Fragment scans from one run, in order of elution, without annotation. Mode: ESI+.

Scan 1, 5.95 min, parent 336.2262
strong (>30%): 105.035 149.060 150.065 151.066 179.002 215.023 248.086 294.245 336.228

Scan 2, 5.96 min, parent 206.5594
strong (>30%): 105.036 179.003 197.014
medium (5-30%): 77.040 81.036 95.050 105.007 106.047 150.986 160.992 202.019

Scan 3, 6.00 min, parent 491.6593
strong (>30%): 149.061 334.099
medium (5-30%): 105.035 150.064 197.014 215.024 267.056 285.067 335.102 371.083 389.094 475.110 476.114
weak (<5%): 106.038 160.992 179.003 273.079 336.097 345.068 372.087 390.097 477.115

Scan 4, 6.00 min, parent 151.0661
strong (>30%): 95.051 105.037
medium (5-30%): 77.041 106.039 149.061
weak (<5%): 78.044 96.054 107.040

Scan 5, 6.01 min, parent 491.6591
strong (>30%): 105.035 149.061 334.099
medium (5-30%): 150.064 197.014 215.024 267.057 285.067 335.101 371.084 389.093 475.111 476.114
weak (<5%): 106.038 160.992 179.003 249.048 273.079 286.070 336.095 345.067 372.086 390.097 477.115

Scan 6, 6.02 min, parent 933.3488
strong (>30%): 619.229 620.233
medium (5-30%): 469.052 621.231 637.239
weak (<5%): 451.041 470.054 622.231 623.225 638.244 639.243

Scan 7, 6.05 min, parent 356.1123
strong (>30%): 105.035 149.061
medium (5-30%): 119.050 197.014 215.024 311.083
weak (<5%): 95.051 106.037 121.031 150.066 160.992 163.032 179.001 181.040 216.028 267.056 285.065

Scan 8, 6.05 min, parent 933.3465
strong (>30%): 619.230 620.233
medium (5-30%): 469.051 621.232 637.241
weak (<5%): 373.229 451.040 470.057 622.232 623.225 638.244 639.243 669.337

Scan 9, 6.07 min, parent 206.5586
strong (>30%): 105.036 179.002 197.013
medium (5-30%): 56.969 77.042 95.050 106.039 150.981 160.992

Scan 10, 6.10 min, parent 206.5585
strong (>30%): 105.037 179.002 197.014
medium (5-30%): 77.041 95.050 106.039 150.986 160.993 168.998

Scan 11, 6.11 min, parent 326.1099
strong (>30%): 105.035 149.061
medium (5-30%): 106.039 150.063 181.035 199.047 225.064 226.063
weak (<5%): 200.049 303.082

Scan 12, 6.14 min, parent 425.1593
strong (>30%): 425.158
medium (5-30%): 95.086 149.059 152.997 180.995 215.027 271.076
weak (<5%): 105.035 149.099 190.953

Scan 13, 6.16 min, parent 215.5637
strong (>30%): 105.036 160.991 179.002 197.013
medium (5-30%): 77.041 95.052 106.038 117.003 162.000 180.004 198.019

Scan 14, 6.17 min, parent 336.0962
strong (>30%): 105.035 149.061 179.003 197.014 215.024
medium (5-30%): 95.050 106.038 150.065 160.992 216.026 233.034 267.056 285.067
weak (<5%): 77.041 107.038 151.065 180.006 182.995 198.015 201.007 217.021 219.016 227.057 241.043 245.109 249.047 286.071 319.052 327.074

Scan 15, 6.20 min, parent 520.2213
strong (>30%): 149.060 184.075
medium (5-30%): 105.035 150.064 185.078 193.088 334.096 337.130
weak (<5%): 99.045 106.038 125.001 147.123 163.078 215.020 234.996 271.075 275.129 285.068 293.106 335.101 337.101 353.169 371.092 373.232 389.090 403.133 403.175 475.102 493.123 517.244 517.290 517.323 517.384 518.315 518.395

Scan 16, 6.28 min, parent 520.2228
strong (>30%): 149.061 184.074
medium (5-30%): 104.108 105.035 125.000 150.063 157.081 163.077 193.087 305.101 333.095 334.099 337.126 361.174 409.127 502.335 517.385 518.392
weak (<5%): 99.045 184.035 194.095 215.020 261.113 275.127 285.067 337.274 361.674 389.091 403.178 518.305

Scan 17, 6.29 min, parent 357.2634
strong (>30%): 357.264
medium (5-30%): 105.034 149.056 163.077
weak (<5%): 119.044 197.011 247.040 355.276

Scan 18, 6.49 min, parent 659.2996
strong (>30%): 337.105 345.182 347.160
medium (5-30%): 289.115 291.098 338.108 346.185 348.165 365.137
weak (<5%): 133.088 144.078 149.061 227.131 235.037 351.120 469.050 619.224 620.239 657.349

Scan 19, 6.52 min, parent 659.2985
strong (>30%): 337.106 345.180 347.160
medium (5-30%): 149.059 289.118 291.098 338.110 346.186 348.163 365.143 657.376
weak (<5%): 314.242 319.223 335.190 349.160 353.206 363.170 383.161 620.229

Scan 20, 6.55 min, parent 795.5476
strong (>30%): 795.546
weak (<5%): 163.075 183.119 209.117 365.135 451.203 453.237 792.462 793.484

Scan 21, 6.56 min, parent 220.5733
strong (>30%): 105.035 179.002 197.012 215.023
medium (5-30%): 77.040 95.050 117.002 150.984 160.988 168.994
weak (<5%): 56.970 151.987 180.005 194.974 216.024

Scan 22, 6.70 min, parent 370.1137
strong (>30%): 105.034 163.075
medium (5-30%): 106.037 164.078 209.026 253.015
weak (<5%): 77.040 95.050 130.978 145.065 148.989 150.984 164.993 166.988 179.001 191.004 212.983 228.997 230.993 235.003 237.002 293.028 295.040 311.055 317.011 357.042 367.141 368.147

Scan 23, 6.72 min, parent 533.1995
strong (>30%): 105.034 163.075 301.108 362.127 399.111 503.137 521.148
medium (5-30%): 106.037 164.078 179.001 197.012 215.022 240.090 363.130 381.101 400.115 504.140 505.143 522.151
weak (<5%): 149.059 160.991 209.065 218.069 249.095 255.054 295.084 302.111 313.095 319.048 341.069 359.080 364.123 382.105 401.115 507.131 523.151

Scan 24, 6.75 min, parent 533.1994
strong (>30%): 105.034 163.075 301.108 362.127 399.111 503.137 504.140 521.147
medium (5-30%): 106.037 149.060 164.079 179.002 197.012 215.023 240.091 363.130 381.101 400.114 505.142 522.149
weak (<5%): 160.992 209.065 218.070 249.096 261.078 295.085 302.111 313.096 319.047 341.069 359.080 364.122 382.105 401.117 507.133 523.149

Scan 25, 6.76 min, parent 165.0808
strong (>30%): 105.036
medium (5-30%): 77.040 95.050 106.038
weak (<5%): 96.053 163.074

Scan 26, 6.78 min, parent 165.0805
strong (>30%): 105.035
medium (5-30%): 77.040 95.049 106.038
weak (<5%): 78.043 96.054 163.074

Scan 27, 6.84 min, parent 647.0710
strong (>30%): 89.060 102.068 121.065 124.080 133.086 146.094 166.090 177.112 247.205 291.231 451.231
medium (5-30%): 85.104 87.047 119.087 131.068 134.090 144.076 147.079 149.093 155.097 163.076 165.092 175.095 188.102 221.138 232.133 273.218 292.237 363.178 407.203 495.255 496.263 613.331

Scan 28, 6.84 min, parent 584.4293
strong (>30%): 242.283
medium (5-30%): 89.060 121.065 124.081 133.085 163.074 177.110 243.285 247.204 407.198 451.228 581.003 581.343 581.676
weak (<5%): 80.055 85.102 87.045 102.069 131.072 144.076 146.090 147.077 155.100 165.092 166.091 195.779 225.114 244.286 248.207 291.230 363.175 408.211 495.249 580.669 582.004 582.367

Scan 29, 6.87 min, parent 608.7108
strong (>30%): 89.061 121.065 133.086 144.077 177.112 247.204 291.231 407.203 451.231 495.256
medium (5-30%): 80.056 102.069 124.081 146.094 147.080 165.090 166.090 221.140 248.209 363.175 408.206 539.280 569.317 605.421 606.422

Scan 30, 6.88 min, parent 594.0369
strong (>30%): 89.060 121.065 124.081 133.085 144.077 177.112 247.205 407.203 451.231
medium (5-30%): 102.069 146.094 147.081 165.091 166.089 188.104 221.138 291.231 363.180 452.233 495.256 591.402 592.346

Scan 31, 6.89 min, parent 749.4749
strong (>30%): 89.062 133.088 177.115 247.209 291.236 746.450 746.954
medium (5-30%): 85.104 87.047 102.069 121.067 124.083 131.072 134.092 144.080 146.095 147.083 149.097 155.102 165.094 166.092 175.099 188.105 199.130 209.119 210.121 221.143 248.213 273.224 292.240 407.210 451.236 495.265 539.291 747.460 747.957

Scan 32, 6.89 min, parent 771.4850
strong (>30%): 133.088 177.116 247.209 291.237 768.462 768.972 769.475
medium (5-30%): 87.046 89.062 102.070 117.093 121.067 124.083 131.072 134.091 144.079 146.095 147.083 149.097 155.102 165.093 166.092 175.098 188.106 209.120 210.122 221.141 248.214 273.226 292.238 407.210 427.114 451.238 495.265 539.290 769.978

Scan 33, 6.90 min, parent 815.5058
strong (>30%): 815.499
medium (5-30%): 133.088 177.115 247.210 291.237 812.489 812.995 813.507
weak (<5%): 87.046 89.062 102.070 121.066 124.084 131.073 144.079 146.097 147.082 149.098 155.102 165.093 166.093 175.100 188.107 209.119 210.121 221.140 232.134 248.213 265.170 273.224 292.239 363.183 407.210 451.238 452.242 495.264

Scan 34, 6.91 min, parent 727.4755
strong (>30%): 89.064 133.091 177.119 247.215 291.242 724.453 724.956 725.457
medium (5-30%): 80.058 85.106 87.048 102.072 121.070 124.086 131.075 134.095 144.083 146.100 147.086 149.100 155.105 165.097 166.096 168.113 188.110 209.124 210.124 221.148 248.219 273.232 292.245 363.191 407.220 451.248 495.274 725.964

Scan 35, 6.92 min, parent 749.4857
strong (>30%): 749.475
medium (5-30%): 133.091 177.119 247.215 291.243 746.466 746.970
weak (<5%): 87.049 89.064 102.072 121.069 124.086 131.076 134.093 144.082 146.099 147.085 149.103 155.105 165.097 166.097 168.112 175.102 188.110 209.126 210.127 221.148 248.219 254.153 292.246 363.192 407.219 451.248 495.276 747.473 747.979

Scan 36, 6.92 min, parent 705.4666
strong (>30%): 365.150
medium (5-30%): 133.091 177.119 247.214 291.243 366.154 702.438 702.941
weak (<5%): 87.049 89.064 102.072 121.069 124.085 131.076 144.082 146.100 147.086 155.105 163.081 165.098 166.097 188.109 221.147 243.108 248.216 292.245 367.155 407.220 451.245 495.274 703.441 703.944

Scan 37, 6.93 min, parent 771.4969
strong (>30%): 771.489
medium (5-30%): 133.091 177.119 247.215 291.243 768.481 768.984
weak (<5%): 89.064 102.072 117.097 121.070 124.085 131.075 134.094 144.083 146.098 147.085 149.102 155.105 165.097 166.098 175.103 178.121 188.111 210.125 221.148 232.138 248.218 273.230 292.246 311.212 363.192 407.219 451.247 495.274 769.491

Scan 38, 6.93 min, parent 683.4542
strong (>30%): 89.064 133.091 177.119 247.215 291.243 680.425 680.928 681.429
medium (5-30%): 80.059 87.049 102.072 121.069 124.086 131.075 134.095 144.083 146.099 147.086 149.101 155.105 165.098 166.097 168.113 188.109 209.124 210.126 221.147 248.217 273.231 292.247 365.150 366.154 407.219 451.247 495.276 681.929

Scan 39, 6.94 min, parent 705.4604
strong (>30%): 365.151 705.451
medium (5-30%): 133.091 247.216 366.155 702.441 702.944
weak (<5%): 80.059 85.106 87.048 89.064 102.072 121.070 124.086 131.076 134.095 144.082 146.100 147.087 149.102 155.105 165.098 166.097 177.119 188.111 210.128 221.147 248.220 273.233 291.244 292.247 407.221 451.250 495.275 703.448 703.947

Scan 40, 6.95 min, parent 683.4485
strong (>30%): 89.064 133.092 177.119 247.216 291.244 680.426 680.929 681.431
medium (5-30%): 80.059 85.106 87.048 102.073 121.070 124.086 134.094 144.083 146.099 147.086 149.102 155.105 165.097 166.098 175.104 188.112 210.126 221.147 248.220 292.248 363.192 365.153 366.155 407.222 451.250 495.279 539.305 681.933

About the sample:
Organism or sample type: Homo sapiens
Acquired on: maXis
Preparation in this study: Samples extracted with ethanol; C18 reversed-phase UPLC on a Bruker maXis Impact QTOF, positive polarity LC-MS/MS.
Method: C18 RP-UPLC maXis Impact positive mode
Clinical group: healthy late preterm infant
Material: skin swab
